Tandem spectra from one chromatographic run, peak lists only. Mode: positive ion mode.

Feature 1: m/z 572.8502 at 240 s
DOMINANT (>50%): 133.085. MAJOR (20-50%): 89.059, 177.112. MINOR (5-20%): 87.044, 101.058, 131.068, 139.083, 213.119, 283.176, 481.263.

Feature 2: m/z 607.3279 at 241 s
DOMINANT (>50%): 343.167. MINOR (5-20%): 143.124, 159.089, 171.113, 172.113, 321.126, 344.171, 464.220, 466.231, 467.245.

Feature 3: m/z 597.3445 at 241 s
DOMINANT (>50%): 89.058, 133.086. MAJOR (20-50%): 177.111, 594.322. MINOR (5-20%): 313.066, 437.240, 526.281, 572.306, 594.825, 595.325.

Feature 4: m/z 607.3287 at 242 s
DOMINANT (>50%): 343.165. MINOR (5-20%): 89.058, 131.071, 133.088, 145.085, 171.114, 344.168, 464.214, 466.234, 525.291.

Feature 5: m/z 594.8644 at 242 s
DOMINANT (>50%): 89.060, 133.085. MAJOR (20-50%): 177.109. MINOR (5-20%): 87.041, 189.115, 233.143, 265.167, 525.288, 586.840, 593.244.

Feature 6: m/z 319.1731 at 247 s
DOMINANT (>50%): 148.075. MAJOR (20-50%): 134.060, 166.085, 194.080. MINOR (5-20%): 106.064, 117.057, 135.067, 136.073, 149.078, 176.070.

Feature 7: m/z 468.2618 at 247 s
DOMINANT (>50%): 344.172. MAJOR (20-50%): 285.156, 343.164, 345.174. MINOR (5-20%): 84.086, 139.037, 156.072, 225.136, 346.181, 468.262.

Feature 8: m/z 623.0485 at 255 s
DOMINANT (>50%): 540.007. MAJOR (20-50%): 477.990, 558.016. MINOR (5-20%): 331.954, 393.970, 413.979, 415.970, 455.987, 475.992, 541.010.

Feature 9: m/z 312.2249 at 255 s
DOMINANT (>50%): 85.028. MAJOR (20-50%): 81.069, 123.116. MINOR (5-20%): 86.031, 95.087, 124.119, 253.147. TRACE (<5%): 139.006, 144.101, 253.070.

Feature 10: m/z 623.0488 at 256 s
DOMINANT (>50%): 540.006. MAJOR (20-50%): 477.990, 558.018. MINOR (5-20%): 331.954, 393.971, 413.974, 415.972, 455.987, 475.995, 541.009.

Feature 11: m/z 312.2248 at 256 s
DOMINANT (>50%): 85.028. MAJOR (20-50%): 123.117. MINOR (5-20%): 67.054, 81.069, 84.080, 144.104, 253.142. TRACE (<5%): 86.031, 133.099.

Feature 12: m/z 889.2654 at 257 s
DOMINANT (>50%): 147.043, 303.047, 309.097. MAJOR (20-50%): 291.085. MINOR (5-20%): 129.054, 148.044, 165.057, 279.084, 304.054, 310.096.

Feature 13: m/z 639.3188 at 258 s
DOMINANT (>50%): 345.145. MAJOR (20-50%): 229.155. MINOR (5-20%): 180.100, 185.160, 226.118, 230.158, 346.149, 355.163, 470.234, 502.224.

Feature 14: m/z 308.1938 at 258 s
DOMINANT (>50%): 156.076. MAJOR (20-50%): 92.049, 108.045, 156.009. MINOR (5-20%): 141.054, 147.078, 154.060, 173.060, 218.021, 245.101.

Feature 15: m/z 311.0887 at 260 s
DOMINANT (>50%): 108.044, 156.076. MAJOR (20-50%): 92.049, 156.011. MINOR (5-20%): 85.028, 125.059, 141.053, 154.060, 173.059, 230.078.

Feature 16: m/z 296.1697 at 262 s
DOMINANT (>50%): 124.076. MAJOR (20-50%): 125.082. MINOR (5-20%): 110.059, 126.088, 136.075, 164.070, 180.098, 211.122, 271.150, 285.157.

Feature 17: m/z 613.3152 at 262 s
DOMINANT (>50%): 365.147. MAJOR (20-50%): 490.227. MINOR (5-20%): 313.159, 321.155, 325.151, 343.164, 366.154, 491.235. TRACE (<5%): 367.155, 569.310.

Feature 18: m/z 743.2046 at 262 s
DOMINANT (>50%): 147.043, 303.048. MAJOR (20-50%): 309.100. MINOR (5-20%): 148.047, 165.055, 180.101, 261.072, 291.087, 303.171, 304.054.

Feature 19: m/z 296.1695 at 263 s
DOMINANT (>50%): 124.075. MAJOR (20-50%): 110.060, 125.083, 164.070, 285.163. MINOR (5-20%): 96.082, 136.075, 180.099, 211.124, 225.136.

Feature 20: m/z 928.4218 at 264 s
DOMINANT (>50%): 610.174. MAJOR (20-50%): 412.099, 430.114, 448.122, 611.179. MINOR (5-20%): 142.026, 243.027, 250.049, 268.057, 612.174.

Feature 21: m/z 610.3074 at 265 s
DOMINANT (>50%): 365.147. MAJOR (20-50%): 490.230. MINOR (5-20%): 313.149, 325.153, 343.168, 366.148, 489.215, 491.235. TRACE (<5%): 202.079, 323.146.

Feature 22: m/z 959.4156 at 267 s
DOMINANT (>50%): 281.044, 299.051, 317.065, 479.114. MAJOR (20-50%): 173.021, 443.095, 480.115. MINOR (5-20%): 183.004, 263.033, 481.121.

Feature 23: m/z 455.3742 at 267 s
DOMINANT (>50%): 370.272. MAJOR (20-50%): 86.099, 119.087, 183.121, 193.121, 285.180, 395.019, 438.338. MINOR (5-20%): 310.155, 316.097.

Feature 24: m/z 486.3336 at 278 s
DOMINANT (>50%): 451.245. MAJOR (20-50%): 452.248. MINOR (5-20%): 147.043, 174.134, 235.159, 311.201, 429.268, 461.216, 468.306, 469.320.

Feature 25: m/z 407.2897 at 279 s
DOMINANT (>50%): 145.101, 197.132, 213.163, 307.242, 353.246. MAJOR (20-50%): 157.101, 159.117, 199.148, 211.149, 243.138.

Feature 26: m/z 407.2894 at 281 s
DOMINANT (>50%): 145.101, 157.100, 159.118, 197.133, 199.147, 213.164, 243.136, 307.241, 353.246. MAJOR (20-50%): 335.237.

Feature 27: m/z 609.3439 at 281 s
DOMINANT (>50%): 180.102, 303.169. MAJOR (20-50%): 181.105. MINOR (5-20%): 182.080, 287.139, 304.175, 317.150, 484.241. TRACE (<5%): 124.076, 485.251.

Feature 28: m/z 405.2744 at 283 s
DOMINANT (>50%): 105.068, 133.100, 145.100, 159.115, 161.131, 197.130, 199.148, 211.146, 213.164, 323.236.

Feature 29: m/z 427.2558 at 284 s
DOMINANT (>50%): 97.065, 105.066, 123.042, 172.123, 261.109, 353.256.

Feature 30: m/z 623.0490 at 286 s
DOMINANT (>50%): 540.006. MAJOR (20-50%): 475.994, 477.989, 558.019. MINOR (5-20%): 331.953, 393.969, 413.977, 415.973, 455.988, 541.009.

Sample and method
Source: Homo sapiens
MS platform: maXis
Study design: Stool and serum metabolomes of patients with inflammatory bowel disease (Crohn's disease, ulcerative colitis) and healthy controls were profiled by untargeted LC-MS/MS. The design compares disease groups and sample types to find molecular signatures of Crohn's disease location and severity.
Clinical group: Crohn's disease
Material: feces
Study: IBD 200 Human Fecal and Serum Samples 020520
